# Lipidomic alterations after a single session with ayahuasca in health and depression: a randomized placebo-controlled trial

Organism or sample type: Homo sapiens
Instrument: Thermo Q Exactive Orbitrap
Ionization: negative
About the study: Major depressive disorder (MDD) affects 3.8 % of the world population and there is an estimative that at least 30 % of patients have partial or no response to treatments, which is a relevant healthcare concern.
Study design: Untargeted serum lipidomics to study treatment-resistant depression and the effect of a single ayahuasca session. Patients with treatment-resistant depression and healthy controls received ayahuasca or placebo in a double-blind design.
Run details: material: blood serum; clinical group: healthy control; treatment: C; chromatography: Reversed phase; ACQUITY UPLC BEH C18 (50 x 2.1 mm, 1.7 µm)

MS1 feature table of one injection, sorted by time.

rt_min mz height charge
1.27 144.0277 1.7e5 -
1.27 722.3186 1.4e5 1
1.27 336.8937 7.0e4 -
1.27 275.9712 6.9e4 -
1.28 137.0609 6.4e4 -
1.28 431.2284 6.1e4 -
1.29 337.9650 6.1e4 -
1.31 758.0459 8.8e4 -
1.33 141.0260 9.3e4 -
1.33 270.8986 7.2e4 -
1.33 259.1550 6.5e4 -
1.34 197.0204 8.0e4 -
1.35 270.9263 6.6e4 -
1.35 229.1080 6.1e4 -
1.37 434.8863 8.1e4 -
1.39 402.9999 1.1e5 -
1.39 761.3541 8.7e4 -
1.39 345.1555 7.4e4 -
1.39 122.0248 6.0e4 -
1.39 167.0714 5.9e4 -
1.40 412.9048 1.9e5 -
1.40 352.9381 1.5e5 -
1.40 142.9751 1.5e5 -
1.40 408.8790 1.2e5 -
1.40 162.9398 1.2e5 -
1.40 494.9076 7.1e4 -
1.42 238.9940 1.8e5 -
1.42 374.9199 7.6e4 -
1.43 270.9352 1.8e5 -
1.44 533.2755 1.2e5 -
1.44 125.9002 9.2e4 -
1.45 330.9017 2.2e5 -
1.45 430.8608 1.0e5 -
1.45 470.2791 6.5e4 -
1.47 146.9600 1.3e5 -
1.47 295.9203 1.0e5 -
1.47 255.1239 6.5e4 -
1.48 172.9498 8.1e4 -
1.49 131.0614 7.8e4 -
1.52 211.9312 5.8e4 -
1.53 141.0628 1.5e5 -
1.53 146.9599 1.3e5 -
1.53 202.0264 6.4e4 -
1.53 134.8653 5.8e4 -
1.54 421.1552 3.7e5 1
1.54 469.1399 7.0e4 -
1.55 144.0276 1.6e5 -
1.55 475.8533 6.1e4 -
1.55 440.9492 5.8e4 -
1.56 146.9600 1.2e5 -
1.56 372.8655 9.1e4 -
1.56 155.1077 8.2e4 -
1.58 469.2841 2.5e5 -
1.58 293.1247 2.4e5 -
1.58 125.8999 7.6e4 -
1.59 225.1860 1.2e5 -
1.59 215.1652 6.1e4 -
1.60 129.0194 6.0e4 -
1.63 301.1658 6.0e4 -
1.64 278.0006 2.7e5 -
1.65 307.9931 2.0e5 -
1.66 366.8859 1.5e5 -
1.66 172.9656 1.0e5 -
1.66 343.1761 6.9e4 -
1.68 334.8966 1.6e5 -
1.68 144.0277 1.4e5 -
1.68 352.8569 6.2e4 -
1.68 197.0819 5.9e4 -
1.69 125.9001 1.1e5 -
1.69 136.9360 8.7e4 -
1.69 225.1132 6.4e4 -
1.69 410.1621 6.3e4 -
1.69 361.1867 5.8e4 -
1.70 448.8462 6.7e4 -
1.70 202.0262 6.0e4 -
1.71 469.8853 1.5e5 1
1.71 393.9044 1.4e5 -
1.71 546.2590 1.2e5 1
1.71 172.9501 9.6e4 -
1.71 457.2359 7.0e4 -
1.71 257.1031 6.9e4 -
1.71 287.0445 6.7e4 -
1.71 412.8739 6.4e4 -
1.73 146.9604 1.3e5 -
1.73 406.9360 6.3e4 -
1.73 500.9159 5.9e4 -
1.74 347.8782 7.5e4 -
1.75 236.9531 9.6e4 -
1.75 442.8666 7.2e4 -
1.75 451.8750 6.9e4 -
1.76 373.8976 1.3e5 -
1.76 154.0146 7.6e4 -
1.77 293.8911 2.7e5 -
1.77 433.9552 1.1e5 -
1.77 172.9501 8.8e4 -
1.77 192.9586 6.1e4 -
1.79 144.0277 1.2e5 -
1.79 237.9502 7.8e4 -
1.80 290.9059 6.3e4 -
1.81 371.8682 1.3e5 -
1.81 130.9922 9.7e4 -
1.81 274.8792 7.2e4 -
1.81 173.0455 6.4e4 -
1.82 452.8723 7.1e4 -
1.82 117.0194 6.6e4 -
1.82 350.8500 6.4e4 -
1.84 289.9085 1.1e5 -
1.84 470.8276 8.1e4 -
1.84 357.9747 6.3e4 -
1.85 184.0978 6.2e4 -
1.87 230.0281 1.5e5 -
1.87 146.9720 1.4e5 -
1.87 259.1552 7.4e4 -
1.89 146.9601 1.5e5 -
1.89 174.0019 1.3e5 -
1.89 518.8722 7.4e4 -
1.89 146.9180 7.2e4 -
1.89 398.9273 7.2e4 -
1.89 366.9933 6.3e4 -
1.89 494.9077 6.3e4 -
1.89 167.0712 6.2e4 -
1.90 200.9451 3.6e5 -
1.90 197.9632 2.8e5 -
1.90 148.9701 2.5e5 -
1.90 455.0137 2.4e5 -
1.90 127.9965 2.3e5 -
1.90 282.9482 2.2e5 -
1.90 500.9705 1.9e5 -
1.90 181.0094 1.7e5 -
1.90 314.9821 1.2e5 -
1.90 240.9454 1.1e5 -
1.90 300.0094 1.1e5 -
1.90 578.8935 1.1e5 -
1.90 537.0168 9.3e4 -
1.90 198.9756 8.7e4 -
1.90 194.9885 8.2e4 -
1.90 660.8969 6.9e4 -
1.91 403.0000 3.7e5 -
1.91 345.0154 3.5e5 -
1.91 500.9159 3.2e5 -
1.91 263.0127 1.9e5 -
1.91 362.9817 1.9e5 -
1.91 522.9520 1.9e5 -
1.91 463.0123 1.8e5 -
1.91 633.0349 1.7e5 -
1.91 485.0034 1.5e5 -
1.91 358.8918 1.4e5 -
1.91 280.9789 1.3e5 -
1.91 415.8869 1.2e5 -
1.91 582.9190 1.2e5 -
1.91 427.0184 1.2e5 -
1.91 638.8592 1.0e5 -
1.91 364.9512 9.5e4 -
1.91 176.9837 9.4e4 -
1.91 426.9331 7.8e4 -
1.91 197.0204 6.2e4 -
1.92 578.8380 1.1e5 -
1.92 168.0027 9.1e4 -
1.92 416.8841 8.1e4 -
1.92 431.2286 6.9e4 -
1.92 545.0154 6.2e4 -
1.94 496.8901 2.1e5 -
1.94 140.9740 2.0e5 -
1.94 147.9630 1.7e5 -
1.94 194.9398 1.7e5 -
1.94 556.8566 1.5e5 -
1.94 155.0326 9.9e4 -
1.94 374.9199 8.6e4 -
1.94 382.9152 7.0e4 -
1.94 141.0319 6.9e4 -
1.94 616.8234 6.8e4 -
1.94 337.2361 6.7e4 -
1.94 141.0022 6.3e4 -
1.95 144.0277 2.2e5 -
1.95 125.9001 1.0e5 -
1.95 193.0870 8.3e4 -
1.95 303.1450 6.9e4 -
1.95 301.2176 6.9e4 -
1.95 245.1031 6.5e4 -
1.96 254.9066 9.8e4 -
1.96 140.9997 6.5e4 -
1.96 377.0038 6.3e4 -
1.96 287.0445 5.9e4 -
1.97 374.9487 6.0e4 -
2.00 332.8839 1.3e5 -
2.00 172.9501 8.6e4 -
2.01 146.9602 1.3e5 -
2.02 247.1703 6.5e4 -
2.06 117.0558 7.2e4 -
2.06 283.1916 6.6e4 -
2.07 340.2032 9.2e4 -
2.07 275.9713 6.8e4 -
2.07 286.9510 6.0e4 -
2.07 153.0922 6.0e4 -
2.07 360.8790 5.8e4 -
2.08 352.8572 5.9e4 -
2.12 155.0082 6.3e4 -
2.13 470.8281 7.9e4 -
2.13 357.9745 6.9e4 -
2.16 125.9000 8.9e4 -
2.17 172.9656 8.9e4 -
2.17 251.1482 8.2e4 -
2.18 117.0194 8.8e4 -
2.18 431.2285 6.4e4 -
2.18 122.0248 6.0e4 -
2.19 228.2049 2.1e5 -
2.19 154.0146 6.0e4 -
2.23 327.2329 2.6e5 1
2.24 144.0278 1.0e5 -
2.24 172.9500 8.4e4 -
2.26 140.9724 1.4e5 -
2.28 330.9018 1.5e5 -
2.28 330.9559 1.4e5 -
2.28 125.9001 7.7e4 -
2.28 430.8609 7.4e4 -
2.28 408.8791 6.3e4 -
2.28 375.1662 6.3e4 -
2.28 239.0956 6.1e4 -
2.28 226.1449 5.9e4 -
2.29 146.9611 9.7e4 -
2.29 172.1061 6.5e4 -
2.29 434.8861 6.0e4 -
2.31 162.9398 6.5e4 -
2.32 202.0263 8.5e4 -
2.32 436.8584 8.2e4 -
2.32 214.9686 7.0e4 -
2.34 156.9983 3.2e5 -
2.34 257.1032 6.3e4 -
2.36 357.1919 6.9e4 -
2.36 227.0925 6.5e4 -
2.37 435.8609 1.3e5 -
2.37 329.1605 7.8e4 -
2.37 415.2339 7.6e4 -
2.38 371.1702 7.4e4 -
2.39 516.8094 7.0e4 -
2.40 628.7462 6.4e4 -
2.40 183.0047 6.4e4 -
2.42 343.1761 6.2e4 -
2.43 301.1293 7.4e4 -
2.43 155.0083 6.1e4 -
2.44 389.1817 5.9e4 -
2.44 357.9746 5.9e4 -
2.47 259.1188 6.8e4 -
2.48 141.0112 2.9e5 -
2.49 231.9434 6.7e4 -
2.49 127.0765 6.4e4 -
2.50 146.9601 1.3e5 -
2.50 350.8501 7.4e4 -
2.50 172.9515 7.3e4 -
2.52 125.9001 1.0e5 -
2.52 494.8280 1.0e5 -
2.52 412.8244 7.2e4 -
2.52 122.0248 6.6e4 -
2.54 229.1080 6.1e4 -
2.55 225.1132 7.4e4 -
2.57 140.9727 1.4e5 -
2.58 294.8883 2.5e5 -
2.58 202.0264 6.0e4 -
2.59 131.0350 6.8e4 -
2.59 174.9469 6.0e4 -
2.60 139.0231 8.1e4 -
2.60 136.0166 6.0e4 -
2.62 141.0628 1.2e5 -
2.62 381.0326 6.1e4 -
2.62 155.0082 5.8e4 -
2.63 149.0094 6.4e4 -
2.63 239.0958 6.0e4 -
2.66 392.8509 7.1e4 -
2.66 343.1763 5.9e4 -
2.68 165.0408 7.9e4 -
2.69 141.0612 1.5e5 -
2.69 293.9454 9.8e4 -
2.69 172.9653 7.9e4 -
2.70 146.9603 1.2e5 -
2.70 294.9426 6.7e4 -
2.71 172.9501 8.4e4 -
2.73 173.0455 6.8e4 -
2.73 172.9516 6.6e4 -
2.73 301.1656 5.8e4 -
2.74 140.9736 1.2e5 -
2.75 314.8733 9.1e4 -
2.75 215.1652 7.3e4 -
2.75 125.8999 6.3e4 -
2.76 205.1598 2.1e5 -
2.76 289.1293 6.3e4 -
2.78 141.0112 2.8e5 -
2.78 654.8083 9.7e4 -
2.79 376.8912 1.1e5 -
2.79 306.0265 6.4e4 -
2.80 452.2938 6.0e4 -
2.81 550.7687 7.2e4 -
2.83 311.9016 3.6e5 -
2.83 372.8652 1.4e5 -
2.85 125.9001 7.4e4 -
2.85 376.9437 6.7e4 -
2.86 245.1029 6.6e4 -
2.88 293.8911 3.3e5 -
2.88 290.1692 7.3e4 -
2.89 392.9064 3.2e5 -
2.89 433.9552 1.3e5 -
2.89 470.8279 8.3e4 -
2.89 431.8352 6.2e4 -
2.90 512.8385 1.3e5 -
2.90 146.9597 1.2e5 -
2.90 113.0245 6.3e4 -
2.90 238.9940 5.8e4 -
2.91 396.1460 6.2e4 -
2.92 375.1659 6.2e4 -
2.92 136.0166 6.0e4 -
2.94 235.9209 8.7e4 -
2.94 394.9027 6.1e4 -
2.95 361.2359 2.4e5 1
2.95 375.2208 2.3e5 -
2.95 358.9459 9.0e4 -
2.95 470.2875 6.2e4 -
2.95 310.9565 6.0e4 -
2.95 259.1551 5.9e4 -
2.96 572.8056 1.4e5 -
2.96 125.9002 1.0e5 -
2.96 255.1240 6.7e4 -
2.97 312.8988 3.0e5 -
2.97 352.8570 7.8e4 -
2.97 334.9928 7.4e4 -
3.01 147.0134 6.1e4 -
3.02 371.8682 2.0e5 -
3.04 129.0194 8.4e4 -
3.04 300.9121 8.4e4 -
3.05 253.1444 6.7e4 -
3.05 146.9184 6.7e4 -
3.06 172.9656 8.4e4 -
3.06 229.1444 6.5e4 -
3.08 141.0113 2.8e5 -
3.08 146.9598 1.5e5 -
3.08 172.9502 8.3e4 -
3.08 274.8793 7.4e4 -
3.08 154.9952 6.8e4 -
3.08 290.8835 6.2e4 -
3.08 331.1762 6.1e4 -
3.10 140.9734 1.2e5 -
3.10 452.2943 7.8e4 -
3.11 448.8461 1.0e5 -
3.11 123.0564 7.0e4 -
3.11 231.9433 6.0e4 -
3.12 347.1714 1.1e5 -
3.12 357.9744 6.3e4 -
3.12 113.0245 5.9e4 -
3.13 430.8356 1.7e5 1
3.13 365.8886 1.5e5 -
3.13 337.1427 1.2e5 -
3.13 218.9633 1.0e5 -
3.15 237.9504 1.1e5 -
3.15 235.9209 7.1e4 -
3.16 141.0615 1.3e5 -
3.16 213.1134 8.5e4 -
3.16 229.1079 6.2e4 -
3.17 341.1963 7.3e4 -
3.17 329.2486 6.3e4 -
3.18 141.0114 2.7e5 -
3.18 146.9598 1.3e5 -
3.18 147.0134 6.9e4 -
3.18 519.2793 6.7e4 -
3.20 130.9922 1.5e5 -
3.20 381.0327 6.1e4 -
3.20 175.9543 5.8e4 -
3.21 188.8976 2.0e5 -
3.21 146.9721 1.6e5 -
3.21 412.8739 1.2e5 -
3.21 452.8733 9.2e4 -
3.21 142.9098 8.1e4 -
3.22 314.9803 1.9e5 -
3.22 347.8783 1.1e5 -
3.22 231.9433 7.2e4 -
3.22 500.2783 6.2e4 -
3.22 520.2423 6.1e4 -
3.23 250.9815 3.4e5 -
3.23 236.9531 1.4e5 -
3.23 146.9608 1.1e5 -
3.23 231.0873 6.9e4 -
3.23 357.1921 6.5e4 -
3.23 230.9345 6.4e4 -
3.23 415.2335 6.1e4 -
3.23 327.2541 6.0e4 -
3.25 255.1237 7.4e4 -
3.25 269.9012 5.8e4 -
3.26 614.9842 1.6e5 -
3.26 217.0861 1.4e5 -
3.26 223.7983 7.9e4 -
3.26 303.1448 6.1e4 -
3.27 568.9478 1.3e5 -
3.27 412.9501 1.1e5 -
3.28 382.0125 1.4e5 -
3.28 194.9280 1.0e5 -
3.28 299.1500 8.3e4 -
3.28 249.1498 7.7e4 -
3.29 550.8400 8.4e4 -
3.31 301.1294 7.5e4 -
3.31 286.9509 6.8e4 -
3.32 209.9341 2.2e5 -
3.32 216.9161 1.8e5 -
3.32 206.9804 8.8e4 -
